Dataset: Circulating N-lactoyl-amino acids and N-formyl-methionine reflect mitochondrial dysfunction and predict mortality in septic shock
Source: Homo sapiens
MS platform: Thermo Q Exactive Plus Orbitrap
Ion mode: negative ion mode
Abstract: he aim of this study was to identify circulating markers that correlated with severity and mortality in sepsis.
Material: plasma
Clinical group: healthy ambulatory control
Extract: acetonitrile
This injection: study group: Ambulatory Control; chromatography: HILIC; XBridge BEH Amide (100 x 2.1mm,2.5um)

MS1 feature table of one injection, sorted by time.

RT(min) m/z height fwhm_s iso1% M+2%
2.81 197.022 5.8e4 10 - -
2.81 237.973 4.2e4 19 - -
2.81 199.038 3.3e4 11 - -
2.83 169.012 3.0e5 27 - -
2.83 218.989 1.1e5 20 - -
2.83 144.967 9.0e4 22 - -
2.83 147.978 8.6e4 19 - -
2.83 155.071 7.2e4 25 - -
2.83 227.054 6.8e4 17 - -
2.83 225.009 6.7e4 20 - -
2.83 345.094 5.9e4 11 - -
2.83 348.104 5.7e4 11 - -
2.83 310.015 4.6e4 18 - -
2.83 281.089 3.8e4 11 - -
2.83 212.981 3.7e4 19 - -
2.83 219.001 3.2e4 15 - -
2.83 300.084 2.8e4 9 - -
2.83 163.061 2.7e4 11 - -
2.83 154.996 2.7e4 19 - -
2.85 221.999 1.7e5 22 - -
2.85 87.012 1.3e5 13 - -
2.85 196.048 6.2e4 13 - -
2.85 230.064 5.3e4 17 - -
2.85 282.020 2.8e4 17 - -
2.87 151.997 4.8e4 25 - -
2.87 122.025 4.6e4 31 - -
2.87 125.900 4.2e4 19 - -
2.87 171.986 3.6e4 15 - -
2.87 149.974 3.1e4 20 - -
2.87 169.959 3.1e4 18 - -
2.87 289.222 3.1e4 17 - -
2.87 145.041 2.8e4 29 - -
2.89 130.011 1.7e5 25 - -
2.89 117.059 1.0e5 23 - -
2.89 84.029 5.6e4 25 - -
2.91 128.035 2.0e5 27 - -
2.91 117.060 1.1e5 23 - -
2.91 200.033 8.6e4 17 - -
2.91 71.050 6.2e4 33 - -
2.91 263.029 4.9e4 15 - -
2.91 166.949 3.4e4 22 - -
2.93 172.022 2.6e5 27 - -
2.93 74.962 7.0e4 28 - -
2.93 236.010 5.7e4 18 - -
2.93 180.926 5.5e4 25 - -
2.93 174.996 3.2e4 15 - -
2.95 154.000 2.4e5 12 - -
2.95 151.061 2.3e5 10 - -
2.95 133.051 1.3e5 24 - -
2.95 261.074 9.4e4 19 - -
2.95 199.059 6.9e4 20 - -
2.95 101.981 5.7e4 20 - -
2.95 117.014 4.0e4 10 - -
2.95 343.078 3.3e4 18 - -
2.98 146.966 1.5e5 22 - -
2.98 300.040 5.5e4 23 - -
2.98 220.017 4.8e4 14 - -
2.98 149.082 3.6e4 10 - -
2.98 76.959 3.0e4 25 - -
2.98 246.898 2.9e4 24 - -
2.98 141.023 2.5e4 13 - -
3.00 284.089 8.0e4 11 - -
3.00 137.024 5.4e4 22 - -
3.00 143.991 3.3e4 20 - -
3.00 182.923 2.7e4 20 - -
3.02 222.937 7.4e4 27 - -
3.02 191.010 3.7e4 13 - -
3.02 341.110 3.5e4 9 - -
3.02 260.054 2.7e4 15 - -
3.02 238.911 2.5e4 23 - -
3.04 216.034 5.4e4 10 - -
3.04 156.965 4.0e4 24 - -
3.04 262.929 3.8e4 27 - -
3.04 263.054 3.2e4 8 - -
3.06 177.040 2.1e5 16 11 11
3.06 213.002 9.0e4 11 - -
3.06 120.057 3.8e4 39 - -
3.06 203.033 3.1e4 8 - -
3.06 141.011 3.0e4 20 - -
3.08 124.002 2.5e5 67 - -
3.08 268.059 8.5e4 6 - -
3.08 275.997 4.8e4 13 - -
3.08 244.015 4.0e4 5 - -
3.08 135.012 3.6e4 9 - -
3.10 157.013 3.7e5 4 - -
3.10 192.990 2.5e5 6 - -
3.10 245.130 1.3e5 9 - -
3.10 194.987 7.2e4 7 - -
3.10 344.208 3.0e4 6 - -
3.12 435.089 3.0e5 6 - -
3.12 119.947 2.0e5 16 - -
3.12 248.979 5.0e4 4 - -
3.12 125.900 5.0e4 19 - -
3.12 297.051 3.8e4 5 - -
3.12 152.939 3.5e4 26 - -
3.14 306.058 6.1e5 7 9 -
3.14 286.068 5.4e4 7 - -
3.14 143.021 3.6e4 71 - -
3.14 158.989 3.0e4 65 - -
3.16 142.066 5.6e5 12 - -
3.16 303.083 3.0e5 11 16 -
3.16 201.027 2.1e5 8 - -
3.16 337.041 1.8e5 4 - -
3.16 115.015 1.4e5 12 - -
3.16 425.121 1.1e5 8 - -
3.16 322.988 6.2e4 4 - -
3.16 397.024 6.2e4 6 - -
3.16 324.986 5.0e4 4 - -
3.16 191.027 4.5e4 10 - -
3.18 117.019 6.6e5 4 - -
3.18 250.949 4.4e5 7 - -
3.18 290.919 4.2e5 7 - -
3.18 281.106 3.9e5 6 - -
3.18 252.946 2.8e5 6 - -
3.18 465.249 2.3e5 7 - -
3.18 443.075 2.0e5 6 - -
3.18 269.151 1.8e5 7 - -
3.18 158.021 1.7e5 7 - -
3.18 339.051 1.6e5 6 - -
3.18 581.241 1.5e5 11 42 -
3.18 166.861 1.5e5 11 - -
3.18 197.068 1.4e5 12 - -
3.18 136.028 1.3e5 8 - -
3.18 158.871 1.3e5 11 - -
3.18 300.068 1.2e5 13 - -
3.18 283.103 1.2e5 6 - -
3.18 465.100 1.0e5 5 - -
3.18 304.897 9.7e4 8 - -
3.18 236.057 8.7e4 9 - -
3.18 264.018 8.5e4 12 - -
3.18 302.899 8.5e4 7 - -
3.18 160.868 7.9e4 14 - -
3.18 356.140 7.6e4 6 - -
3.18 228.967 7.1e4 6 - -
3.18 243.171 7.0e4 26 - -
3.18 156.878 6.1e4 7 - -
3.18 501.227 5.8e4 7 - -
3.18 266.923 5.6e4 6 - -
3.18 268.920 5.3e4 5 - -
3.18 211.098 5.2e4 32 - -
3.18 346.118 5.2e4 12 - -
3.18 132.946 4.3e4 32 - -
3.18 195.087 3.8e4 6 - -
3.18 276.515 3.6e4 6 - -
3.20 294.994 8.3e5 11 - -
3.20 85.030 7.1e5 12 - -
3.20 280.037 6.5e5 8 - -
3.20 108.902 5.4e5 15 - -
3.20 110.899 4.3e5 13 - -
3.20 284.775 3.0e5 11 - -
3.20 281.023 2.6e5 8 - -
3.20 281.020 2.5e5 9 - -
3.20 293.998 2.4e5 9 - -
3.20 169.834 2.1e5 14 - -
3.20 144.045 2.0e5 8 - -
3.20 92.026 1.9e5 14 - -
3.20 282.033 1.9e5 8 - -
3.20 226.816 1.9e5 11 - -
3.20 200.057 1.5e5 8 - -
3.20 137.892 1.4e5 14 - -
3.20 171.832 1.3e5 14 - -
3.20 398.104 1.2e5 12 - -
3.20 344.730 1.2e5 11 - -
3.20 301.052 1.1e5 13 - -
3.20 140.035 1.0e5 9 - -
3.20 173.057 8.0e4 12 - -
3.20 302.065 7.2e4 11 - -
3.20 70.261 6.8e4 8 - -
3.20 277.096 6.6e4 13 - -
3.20 378.122 6.6e4 6 - -
3.20 112.896 6.6e4 13 - -
3.20 295.993 6.4e4 7 - -
3.20 243.050 6.0e4 12 - -
3.20 442.677 5.4e4 9 - -
3.20 162.866 5.1e4 8 - -
3.20 404.687 4.7e4 9 - -
3.20 70.010 4.5e4 5 - -
3.20 230.964 4.5e4 5 - -
3.20 202.072 4.1e4 11 - -
3.20 560.592 3.7e4 7 - -
3.20 126.020 3.3e4 13 - -
3.22 210.842 5.3e5 12 - -
3.22 154.881 4.3e5 11 - -
3.22 135.895 3.9e5 15 - -
3.22 110.025 3.0e5 9 - -
3.22 212.839 2.9e5 11 - -
3.22 149.045 2.7e5 12 - -
3.22 167.837 2.1e5 13 - -
3.22 286.772 2.0e5 13 - -
3.22 282.778 1.9e5 9 - -
3.22 272.796 1.9e5 11 - -
3.22 342.734 1.8e5 11 - -
3.22 371.105 1.6e5 14 - -
3.22 168.858 1.4e5 11 - -
3.22 271.041 1.3e5 12 - -
3.22 384.719 1.3e5 11 - -
3.22 204.030 1.2e5 11 - -
3.22 255.135 1.1e5 13 - -
3.22 216.025 9.4e4 8 - -
3.22 197.032 9.1e4 8 - -
3.22 400.692 8.3e4 11 - -
3.22 214.837 7.7e4 9 - -
3.22 82.030 7.6e4 9 - -
3.22 244.059 6.8e4 7 - -
3.22 267.135 6.3e4 11 - -
3.22 608.236 6.2e4 11 - -
3.22 300.749 5.8e4 9 - -
3.22 83.014 5.5e4 14 - -
3.22 261.008 4.9e4 14 - -
3.22 211.061 4.9e4 9 - -
3.22 112.090 4.5e4 8 - -
3.22 484.284 4.5e4 9 - -
3.22 127.897 4.4e4 15 - -
3.22 102.038 4.4e4 110 - -
3.22 226.997 3.6e4 7 - -
3.22 245.045 3.4e4 8 - -
3.22 118.005 3.2e4 105 - -
3.24 221.030 6.8e5 13 23 -
3.24 266.804 5.2e5 12 - -
3.24 270.798 5.0e5 11 - -
3.24 208.845 4.7e5 11 - -
3.24 99.009 3.2e5 15 - -
3.24 214.028 2.6e5 8 - -
3.24 166.835 2.6e5 18 - -
3.24 123.902 2.1e5 20 - -
3.24 147.030 2.1e5 12 - -
3.24 383.013 2.0e5 8 - -
3.24 257.078 1.9e5 9 - -
3.24 343.995 1.9e5 15 - -
3.24 132.900 1.9e5 15 - -
3.24 134.061 1.8e5 8 - -
3.24 386.716 1.3e5 11 - -
3.24 330.754 1.3e5 9 - -
3.24 279.064 1.2e5 9 - -
3.24 249.089 1.2e5 13 - -
3.24 224.819 1.1e5 11 - -
3.24 288.770 9.6e4 11 - -
3.24 152.035 8.6e4 11 - -
3.24 167.002 8.6e4 22 - -
3.24 402.689 8.1e4 11 - -
3.24 385.010 7.9e4 6 - -
3.24 444.674 7.9e4 11 - -
3.24 142.015 7.5e4 25 - -
3.24 460.648 7.5e4 9 - -
3.24 281.016 7.5e4 9 - -
3.24 134.047 7.5e4 23 - -
3.24 228.814 7.2e4 11 - -
3.24 373.102 6.9e4 12 - -
3.24 245.026 6.8e4 7 - -
3.24 277.033 6.7e4 11 - -
3.24 433.236 6.6e4 12 - -
3.24 346.728 6.6e4 9 - -
3.24 340.737 6.5e4 9 - -
3.24 192.088 6.4e4 11 - -
3.24 111.009 6.3e4 14 - -
3.24 159.030 6.2e4 29 - -
3.24 297.064 6.1e4 6 - -
3.24 388.713 5.4e4 12 - -
3.24 500.636 5.2e4 8 - -
3.24 302.747 4.8e4 12 - -
3.24 327.067 4.8e4 13 - -
3.24 273.038 4.7e4 13 - -
3.24 251.004 4.6e4 11 - -
3.24 398.695 4.5e4 8 - -
3.24 382.722 4.5e4 11 - -
3.24 520.604 4.4e4 6 - -
3.24 163.025 4.1e4 13 - -
3.24 175.025 3.6e4 13 - -
3.24 283.192 3.5e4 12 - -
3.26 267.109 7.6e5 11 12 -
3.26 176.039 6.6e5 12 - -
3.26 98.967 5.1e5 11 - -
3.26 265.061 3.6e5 13 - -
3.26 113.049 3.5e5 9 - -
3.26 326.760 2.7e5 11 - -
3.26 219.037 2.6e5 12 - -
3.26 261.088 2.5e5 8 - -
3.26 328.757 2.4e5 11 - -
3.26 293.176 2.0e5 14 19 -
3.26 329.153 1.4e5 12 - -
3.26 275.037 1.3e5 13 - -
3.26 324.762 1.3e5 12 - -
3.26 215.033 1.2e5 13 - -
3.26 135.045 1.2e5 15 - -
3.26 115.004 1.2e5 18 - -
3.26 476.183 1.1e5 11 - -
3.26 147.066 1.0e5 11 - -
3.26 292.071 1.0e5 9 - -
3.26 184.005 9.8e4 9 - -
3.26 207.088 9.5e4 9 - -
3.26 262.060 9.1e4 12 - -
3.26 250.093 9.0e4 7 - -
3.26 342.079 8.0e4 13 - -
3.26 273.057 7.4e4 11 - -
3.26 170.997 7.1e4 12 - -
3.26 136.863 7.0e4 39 - -
3.26 291.084 6.9e4 12 - -
3.26 462.646 6.8e4 6 - -
3.26 265.070 6.4e4 6 - -
3.26 291.075 6.0e4 9 - -
3.26 219.024 5.9e4 9 - -
3.26 303.049 5.7e4 11 - -
3.26 335.038 5.6e4 6 - -
3.26 446.671 5.4e4 9 - -
3.26 258.992 5.3e4 13 - -
3.26 167.021 5.0e4 12 - -
3.26 199.011 4.9e4 12 - -
3.26 156.043 4.8e4 13 - -
3.26 400.102 4.7e4 14 - -
3.26 221.971 4.4e4 11 - -
3.26 181.059 4.3e4 11 - -
3.26 504.630 4.2e4 9 - -
3.26 202.961 4.2e4 13 - -
3.26 262.620 4.1e4 18 - -
3.26 576.566 4.1e4 6 - -
3.26 578.563 4.0e4 8 - -
3.26 323.046 3.8e4 6 - -
3.26 252.979 3.5e4 12 - -
3.26 108.021 3.3e4 57 - -
3.28 193.062 3.2e5 12 - -
3.28 161.009 3.0e5 15 - -
3.28 71.014 3.0e5 17 - -
3.28 145.014 2.3e5 14 - -
3.28 195.103 1.8e5 13 - -
3.28 149.025 1.7e5 8 - -
3.28 163.040 1.2e5 13 - -
3.28 188.093 1.2e5 12 - -
3.28 90.010 8.9e4 38 - -
3.28 186.077 8.3e4 12 - -
3.28 125.900 8.0e4 11 - -
3.28 151.022 7.7e4 8 - -
3.28 186.002 7.7e4 7 - -
3.28 199.002 6.7e4 13 - -
3.28 241.031 6.5e4 13 - -
3.28 128.999 6.2e4 7 - -
3.28 458.651 6.0e4 11 - -
3.28 135.971 5.8e4 18 - -
3.28 217.012 5.7e4 15 - -
3.28 172.098 5.1e4 15 - -
3.28 442.142 4.8e4 15 - -
3.28 502.633 4.7e4 7 - -
3.28 140.047 4.6e4 36 - -
3.28 199.007 4.3e4 17 - -
3.28 92.931 4.2e4 12 - -
3.28 309.102 3.9e4 11 - -
3.28 518.607 3.7e4 7 - -
3.30 162.843 7.5e5 15 - -
3.30 220.971 4.3e5 17 - -
3.30 315.042 3.4e5 17 - -
3.30 190.055 3.4e5 12 - -
3.30 132.868 2.7e5 42 - -
3.30 158.939 2.4e5 14 - -
3.30 488.193 2.4e5 13 32 -
3.30 200.035 2.2e5 7 - -
3.30 217.027 1.7e5 11 - -
3.30 222.968 1.6e5 15 - -
3.30 175.001 1.4e5 9 - -
3.30 313.120 7.9e4 14 - -
3.30 243.047 7.7e4 8 - -
3.30 250.982 7.0e4 12 - -
3.30 200.987 6.4e4 17 - -
3.30 110.036 5.8e4 17 - -
3.30 243.028 5.3e4 9 - -
3.30 277.978 4.3e4 11 - -
3.30 132.030 3.9e4 13 - -
3.30 231.028 3.6e4 12 - -
3.32 160.842 7.3e5 18 - -
3.32 208.935 6.8e5 15 - -
3.32 164.058 6.6e5 8 5 -
3.32 199.805 6.1e5 5 - -
3.32 185.022 3.1e5 15 - -
3.32 210.932 2.8e5 14 - -
3.32 312.909 2.7e5 21 20 40
3.32 168.832 1.2e5 17 - -
3.32 161.842 1.2e5 9 - -
3.32 277.090 1.2e5 8 - -
3.32 197.046 1.2e5 14 - -
3.32 255.823 1.2e5 7 - -
3.32 166.984 1.1e5 15 - -
3.32 257.819 1.0e5 14 - -
3.32 214.997 9.8e4 18 - -
3.32 347.038 9.8e4 8 - -
3.32 278.975 9.6e4 15 - -
3.32 209.934 7.3e4 14 - -
3.32 159.845 6.8e4 15 - -
3.32 220.062 6.8e4 9 - -
3.32 202.032 6.5e4 6 - -
3.32 158.847 5.1e4 11 - -
3.32 122.036 4.5e4 12 - -
3.32 178.034 3.4e4 5 - -
3.34 162.839 6.9e5 14 6 97
3.34 330.919 6.3e5 17 25 39
3.34 254.939 2.6e5 27 - -
3.34 276.978 2.4e5 13 - -
3.34 329.923 1.3e5 16 - -
3.34 187.019 1.1e5 15 - -
3.34 434.893 4.0e4 15 - -
3.34 77.015 2.9e4 6 - -
3.34 175.965 2.6e4 21 - -
3.36 346.092 7.7e4 10 - -
